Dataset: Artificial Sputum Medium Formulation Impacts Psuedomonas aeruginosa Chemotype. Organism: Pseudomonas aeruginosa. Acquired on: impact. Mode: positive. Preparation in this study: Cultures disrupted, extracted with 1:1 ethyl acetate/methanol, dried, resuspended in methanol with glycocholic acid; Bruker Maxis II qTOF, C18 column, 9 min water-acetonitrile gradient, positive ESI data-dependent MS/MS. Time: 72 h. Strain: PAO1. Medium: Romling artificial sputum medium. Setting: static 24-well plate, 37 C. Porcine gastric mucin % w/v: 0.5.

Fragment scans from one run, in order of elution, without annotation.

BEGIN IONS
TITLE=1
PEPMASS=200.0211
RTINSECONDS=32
195.014 4
181.099 5
176.028 3
173.087 4
172.957 3
165.104 3
161.011 3
158.996 3
157.975 5
155.115 3
154.958 5
154.083 3
145.993 3
144.952 7
130.103 5
128.962 7
125.963 4
121.046 3
116.987 10
101.008 3
99.977 8
98.976 100
98.099 5
98.059 11
96.034 3
84.085 8
79.024 6
70.069 5
END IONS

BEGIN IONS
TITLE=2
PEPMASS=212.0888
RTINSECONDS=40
212.089 20
197.072 7
196.062 76
184.090 8
183.091 58
182.082 11
169.070 20
168.067 100
167.080 5
148.991 8
142.954 5
140.958 16
135.070 5
132.958 6
131.932 8
130.959 6
91.058 6
90.904 9
80.052 5
70.959 6
END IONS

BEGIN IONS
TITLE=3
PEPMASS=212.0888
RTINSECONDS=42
212.091 45
196.061 58
195.071 7
194.085 6
185.071 6
183.092 81
182.085 9
169.071 12
168.067 100
156.961 7
155.066 21
148.977 6
140.958 12
134.945 5
132.961 5
132.062 6
131.954 7
131.930 17
130.966 12
127.095 6
120.083 7
114.948 6
110.977 6
110.059 13
107.037 6
91.056 6
88.041 9
75.027 7
70.068 8
END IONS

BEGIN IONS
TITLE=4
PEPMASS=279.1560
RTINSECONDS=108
238.096 4
230.145 4
204.972 5
199.105 4
197.082 4
196.967 4
191.084 4
186.029 8
177.012 6
176.991 4
176.022 4
175.113 4
164.001 6
158.997 22
158.096 4
152.068 4
145.077 8
136.926 4
134.080 4
130.100 5
125.071 4
124.085 8
123.077 4
116.987 14
112.088 4
111.087 4
108.046 9
105.033 4
104.056 4
99.979 4
98.976 100
97.079 4
95.087 4
92.051 15
86.959 6
70.066 5
END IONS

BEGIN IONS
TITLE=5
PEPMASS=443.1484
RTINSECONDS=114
441.145 4
254.100 5
234.070 12
233.068 100
186.033 10
END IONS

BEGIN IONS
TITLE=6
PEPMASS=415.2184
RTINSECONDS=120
415.219 12
344.166 3
326.176 5
303.138 16
302.133 100
284.125 5
244.126 4
231.096 8
214.092 5
213.087 49
211.145 9
205.083 15
187.071 5
185.091 30
183.151 10
173.090 3
169.062 3
167.080 3
159.078 4
141.103 5
130.049 3
127.087 3
116.072 5
110.072 3
98.061 3
86.098 8
70.066 40
END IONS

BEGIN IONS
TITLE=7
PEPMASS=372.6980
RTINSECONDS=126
370.221 3
357.111 8
316.154 8
304.160 9
293.095 5
289.962 4
266.127 3
259.138 5
255.104 4
251.115 7
244.163 6
226.158 6
223.115 4
213.087 6
212.090 22
211.086 100
210.078 99
200.114 5
199.108 8
198.070 5
197.067 4
183.091 8
182.084 12
173.098 3
167.086 4
163.089 4
157.080 4
145.074 3
136.066 6
129.103 4
120.081 5
115.086 6
86.098 7
84.080 4
82.069 4
70.066 10
END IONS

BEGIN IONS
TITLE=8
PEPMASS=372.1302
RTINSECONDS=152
372.132 44
357.113 5
252.090 3
243.058 3
212.090 22
211.085 100
210.078 63
182.084 12
110.072 3
END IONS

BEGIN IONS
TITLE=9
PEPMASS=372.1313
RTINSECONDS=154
372.132 59
357.108 4
243.058 3
212.091 13
211.086 100
210.078 63
209.069 3
197.072 4
182.084 9
170.059 3
159.090 4
116.069 4
114.069 3
102.059 4
END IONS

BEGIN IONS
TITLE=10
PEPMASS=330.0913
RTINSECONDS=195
210.074 15
209.070 100
181.075 12
END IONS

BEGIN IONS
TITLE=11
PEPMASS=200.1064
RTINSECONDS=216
200.106 52
186.090 4
185.084 15
184.102 3
184.075 52
172.077 5
168.081 7
162.057 6
160.072 9
159.069 31
158.969 5
158.062 8
156.014 5
144.956 4
130.065 4
128.050 3
126.967 3
117.945 3
116.984 9
100.972 3
99.979 5
98.976 100
END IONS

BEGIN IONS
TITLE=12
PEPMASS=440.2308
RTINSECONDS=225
440.231 88
438.212 18
425.210 15
423.228 17
422.219 100
408.211 8
407.200 27
349.148 9
341.652 7
298.952 11
297.122 14
297.065 11
295.109 8
289.009 19
287.143 7
283.103 9
282.103 30
236.095 16
231.950 7
225.093 7
212.089 8
211.085 42
210.078 81
209.106 7
209.071 12
197.068 27
193.034 9
181.075 8
159.093 8
143.084 7
141.108 8
140.964 7
140.083 7
122.072 7
99.063 11
57.074 10
END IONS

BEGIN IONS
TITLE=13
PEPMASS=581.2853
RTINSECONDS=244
581.287 56
559.736 4
543.904 10
538.258 4
536.250 29
535.244 100
518.285 4
514.114 4
507.710 8
493.278 4
491.254 24
466.219 10
447.272 4
426.523 4
420.181 18
405.024 4
394.203 6
374.950 5
367.325 5
359.200 4
347.144 4
334.033 6
321.058 4
311.111 19
310.107 62
288.196 5
282.075 6
276.056 4
266.085 6
250.183 4
249.123 4
213.123 4
211.087 15
209.092 5
179.952 4
119.050 5
END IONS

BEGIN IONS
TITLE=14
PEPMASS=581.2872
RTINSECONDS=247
581.284 48
579.308 6
554.756 3
549.259 4
537.248 9
536.248 44
535.245 100
535.188 4
525.893 9
514.478 5
492.257 5
491.257 16
473.194 3
466.217 3
464.095 3
463.251 4
425.669 3
423.307 4
422.200 4
421.185 5
420.184 8
416.140 4
346.672 5
340.009 4
313.143 6
311.106 5
310.108 40
284.084 4
269.178 3
263.117 5
259.943 3
237.157 4
211.086 6
166.119 5
124.089 4
89.061 4
END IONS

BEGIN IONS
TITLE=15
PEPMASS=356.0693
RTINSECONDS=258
314.965 4
297.061 4
285.114 5
281.024 8
274.973 12
268.172 4
263.120 4
263.014 4
256.967 17
256.033 4
255.042 15
253.043 43
244.040 26
241.088 4
238.033 5
237.034 32
229.100 4
226.071 4
225.067 21
223.086 6
220.026 10
219.022 61
213.090 4
211.084 8
208.058 30
207.055 100
198.088 4
184.072 5
179.061 15
131.116 4
125.101 5
121.100 4
120.081 4
120.010 6
112.923 4
109.105 6
END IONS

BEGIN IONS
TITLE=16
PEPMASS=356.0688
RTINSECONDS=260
311.138 3
274.067 4
273.100 4
273.055 7
263.013 6
256.966 6
255.918 3
255.767 3
255.043 14
253.045 29
253.006 5
246.088 3
244.038 12
239.039 4
238.038 7
237.033 42
236.096 4
225.066 15
223.020 4
220.024 14
219.022 50
212.091 8
211.090 3
208.060 27
207.082 3
207.055 100
199.061 5
194.955 3
181.076 7
180.062 3
179.061 30
150.019 10
144.084 5
141.014 4
100.021 3
END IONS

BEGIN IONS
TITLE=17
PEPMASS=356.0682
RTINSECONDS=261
354.376 4
314.960 4
282.034 4
274.972 7
273.057 7
269.019 4
264.015 4
263.010 10
256.963 18
256.114 4
255.089 4
255.042 15
253.045 36
250.888 4
244.041 16
238.038 7
237.033 73
236.084 4
226.071 4
225.065 10
220.024 10
219.022 54
212.106 3
211.087 6
210.079 7
208.059 19
207.054 100
203.088 3
197.068 4
192.997 3
181.074 16
179.058 28
165.047 3
144.136 8
141.015 6
107.049 3
END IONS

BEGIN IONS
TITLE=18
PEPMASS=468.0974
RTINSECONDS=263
263.012 7
253.044 17
248.051 5
247.047 100
244.038 8
237.032 6
225.065 9
219.023 5
208.061 3
207.054 20
END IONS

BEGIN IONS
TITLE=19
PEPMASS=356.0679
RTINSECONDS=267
281.021 4
274.979 3
263.014 10
262.050 4
256.966 7
255.044 9
253.044 25
244.040 20
238.034 5
237.033 36
225.064 11
220.025 4
219.022 56
211.086 4
208.059 8
207.054 100
181.077 6
180.062 8
179.060 13
150.020 4
END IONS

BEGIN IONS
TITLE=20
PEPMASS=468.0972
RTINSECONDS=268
466.264 6
465.245 3
436.228 5
385.188 4
354.189 4
340.090 3
285.120 3
275.126 4
260.162 4
253.042 6
247.047 100
239.066 3
237.097 6
237.035 10
227.080 3
220.150 3
211.087 16
210.081 6
207.053 8
193.019 3
174.085 3
160.075 5
157.079 5
156.048 4
144.067 3
84.049 5
70.064 4
END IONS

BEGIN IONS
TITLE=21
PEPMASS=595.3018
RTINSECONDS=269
595.301 21
593.346 4
551.268 6
550.262 40
549.259 100
507.281 4
506.278 4
505.267 13
466.221 5
420.184 10
392.179 3
366.138 3
335.176 3
310.107 24
238.085 4
211.085 3
186.092 6
END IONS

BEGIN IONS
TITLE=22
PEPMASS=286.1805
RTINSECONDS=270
286.181 100
270.184 31
269.172 17
268.169 80
256.087 4
235.069 4
223.096 4
222.030 4
219.985 5
213.107 4
211.098 18
210.090 23
204.067 5
201.071 4
198.092 6
197.082 12
196.102 4
196.075 20
186.093 6
185.084 5
184.074 25
183.069 7
182.090 8
173.078 11
172.075 46
161.081 5
160.074 20
159.069 32
158.084 5
154.066 6
150.025 5
146.058 4
145.053 7
129.078 6
102.090 4
95.060 4
END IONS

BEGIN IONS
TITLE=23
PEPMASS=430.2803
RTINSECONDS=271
430.278 35
428.735 6
422.727 4
414.233 4
350.096 11
314.195 4
314.142 6
287.120 6
284.092 6
259.174 8
258.168 100
257.115 5
240.161 13
236.002 4
230.118 6
228.160 5
222.148 5
219.066 4
211.086 8
210.144 6
210.081 8
209.111 5
197.126 4
186.149 11
184.131 14
182.083 5
172.135 7
168.138 8
166.127 6
155.084 5
152.110 4
147.115 7
131.053 5
104.072 4
93.074 4
57.035 4
END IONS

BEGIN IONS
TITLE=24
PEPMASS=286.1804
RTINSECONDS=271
286.179 100
270.183 34
269.172 13
268.170 33
242.172 5
240.102 4
228.175 9
213.113 4
211.099 10
210.090 27
209.085 6
207.056 4
200.111 5
198.992 4
198.090 12
196.073 21
193.012 5
186.092 12
185.077 5
184.075 28
183.068 17
173.080 6
172.075 44
170.981 5
169.054 5
161.131 4
160.075 17
159.068 53
158.084 8
158.058 4
144.070 7
134.056 9
133.105 5
131.951 9
121.103 4
95.087 6
END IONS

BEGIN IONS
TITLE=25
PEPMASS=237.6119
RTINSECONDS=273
215.074 5
210.080 8
209.078 11
208.062 5
207.055 18
201.078 4
200.069 16
197.080 4
194.072 4
193.063 8
192.036 4
187.066 4
183.067 4
179.059 17
172.077 6
170.060 4
160.070 4
159.068 100
158.064 11
156.974 4
146.057 4
145.054 13
144.137 5
144.084 4
130.066 16
105.035 10
103.054 4
98.976 6
93.066 3
END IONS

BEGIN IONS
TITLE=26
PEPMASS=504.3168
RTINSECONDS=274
504.318 100
334.209 3
333.208 8
332.207 54
314.196 4
284.187 3
276.179 3
259.173 17
258.169 90
246.167 7
242.172 4
240.159 18
229.147 6
228.161 4
211.086 9
210.151 6
192.138 3
186.149 12
184.134 10
172.134 8
168.137 15
166.122 12
155.105 7
154.123 8
138.129 6
109.102 3
86.061 8
END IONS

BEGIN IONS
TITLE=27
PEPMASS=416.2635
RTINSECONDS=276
416.265 80
414.266 4
289.011 7
282.081 6
270.189 5
259.178 12
258.170 100
246.161 8
245.158 10
244.154 62
241.165 6
240.157 23
236.098 9
212.163 6
211.085 5
210.150 6
210.078 4
200.108 4
196.136 7
190.088 4
186.148 14
185.136 6
184.132 23
172.134 28
170.117 18
168.137 7
166.122 17
158.119 8
157.100 4
154.121 19
152.106 9
140.108 5
139.112 4
98.977 4
83.049 4
67.055 5
END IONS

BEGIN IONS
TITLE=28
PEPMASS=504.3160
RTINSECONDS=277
504.317 94
333.211 12
332.206 61
314.196 11
296.186 4
284.186 5
260.184 4
259.173 15
258.169 100
246.170 9
242.173 4
241.163 5
240.159 25
229.144 7
222.148 7
211.087 4
210.147 7
186.147 8
185.138 4
184.133 19
172.133 12
168.137 8
166.123 17
155.107 7
154.123 17
86.061 3
END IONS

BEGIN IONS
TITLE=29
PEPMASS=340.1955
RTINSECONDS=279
313.087 7
280.190 14
279.114 8
256.964 26
251.121 21
247.087 6
245.137 7
244.167 11
239.096 10
236.127 14
236.097 12
234.189 13
227.121 6
222.133 23
213.102 7
211.085 29
210.079 100
208.115 7
207.127 12
206.029 9
197.071 8
194.148 8
194.112 6
188.119 12
186.053 6
182.085 28
178.161 9
173.952 6
154.050 6
146.028 16
127.049 6
110.099 8
107.077 7
98.974 6
86.062 12
85.011 7
END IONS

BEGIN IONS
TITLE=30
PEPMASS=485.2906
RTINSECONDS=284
476.282 21
470.288 21
434.244 29
427.655 17
424.259 27
413.269 75
412.285 100
391.137 19
385.680 21
373.765 27
373.198 24
370.134 19
338.265 19
337.251 59
319.252 21
309.215 19
293.232 22
280.155 22
262.108 20
258.053 18
247.051 24
227.180 18
214.954 32
211.083 44
201.123 19
200.895 17
199.152 17
191.112 17
187.113 17
157.102 50
157.078 19
120.050 20
119.086 27
112.112 18
111.928 18
98.022 19
END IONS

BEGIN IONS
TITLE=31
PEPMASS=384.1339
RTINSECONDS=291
384.136 18
366.126 25
352.100 5
338.110 3
328.124 4
233.186 4
224.089 21
223.087 100
212.089 8
211.086 65
210.078 4
209.100 5
197.073 4
174.057 6
146.067 4
81.071 4
END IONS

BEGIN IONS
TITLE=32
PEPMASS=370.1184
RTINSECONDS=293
370.117 13
353.110 3
352.107 24
211.086 22
210.075 19
209.070 100
198.073 21
197.071 100
195.091 5
182.083 3
175.056 6
174.054 97
162.054 26
END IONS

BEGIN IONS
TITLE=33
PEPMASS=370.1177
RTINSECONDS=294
370.118 19
353.113 5
352.109 23
211.087 4
210.072 18
209.070 87
198.075 12
197.070 100
182.081 3
175.058 6
174.054 89
163.058 3
162.055 24
END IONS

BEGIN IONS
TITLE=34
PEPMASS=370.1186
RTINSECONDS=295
370.119 17
353.111 6
352.108 17
211.083 3
210.074 16
209.071 100
198.074 14
197.070 92
175.057 10
174.054 94
162.055 21
END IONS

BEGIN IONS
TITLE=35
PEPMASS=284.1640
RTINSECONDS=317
284.164 100
242.117 11
238.126 5
237.107 8
227.095 6
210.091 8
202.086 22
200.070 10
199.097 11
199.063 10
198.091 30
188.070 9
186.092 10
186.056 7
185.084 15
184.075 27
183.066 16
182.095 5
176.065 9
175.062 68
174.055 15
173.081 17
172.076 72
164.080 5
162.052 5
160.075 14
159.068 57
158.061 45
146.059 12
146.022 8
145.052 7
144.044 5
132.045 12
130.067 15
81.071 6
79.055 6
END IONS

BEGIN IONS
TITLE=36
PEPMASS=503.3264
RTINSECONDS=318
261.167 15
260.164 83
245.172 17
244.169 100
242.154 9
END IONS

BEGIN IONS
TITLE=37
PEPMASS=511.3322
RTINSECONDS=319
269.173 23
268.169 100
267.155 8
266.151 26
245.172 10
244.169 60
242.153 5
END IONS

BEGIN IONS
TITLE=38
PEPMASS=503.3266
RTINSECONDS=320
261.167 16
260.164 83
245.172 17
244.169 100
242.153 7
END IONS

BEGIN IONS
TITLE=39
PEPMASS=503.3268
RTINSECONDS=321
261.167 13
260.164 79
245.172 16
244.169 100
242.153 6
END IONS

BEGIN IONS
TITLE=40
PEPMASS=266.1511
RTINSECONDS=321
238.127 4
237.113 3
236.111 9
224.106 6
222.084 5
220.102 3
217.190 5
211.099 6
210.088 4
209.115 4
209.078 4
200.108 7
199.100 22
198.089 40
198.007 5
197.080 14
196.076 18
185.081 8
184.077 30
183.069 13
173.085 12
172.075 25
168.085 6
168.065 4
160.077 7
159.069 100
158.063 16
150.953 7
147.051 4
145.055 4
144.044 4
136.061 8
131.001 4
117.068 4
END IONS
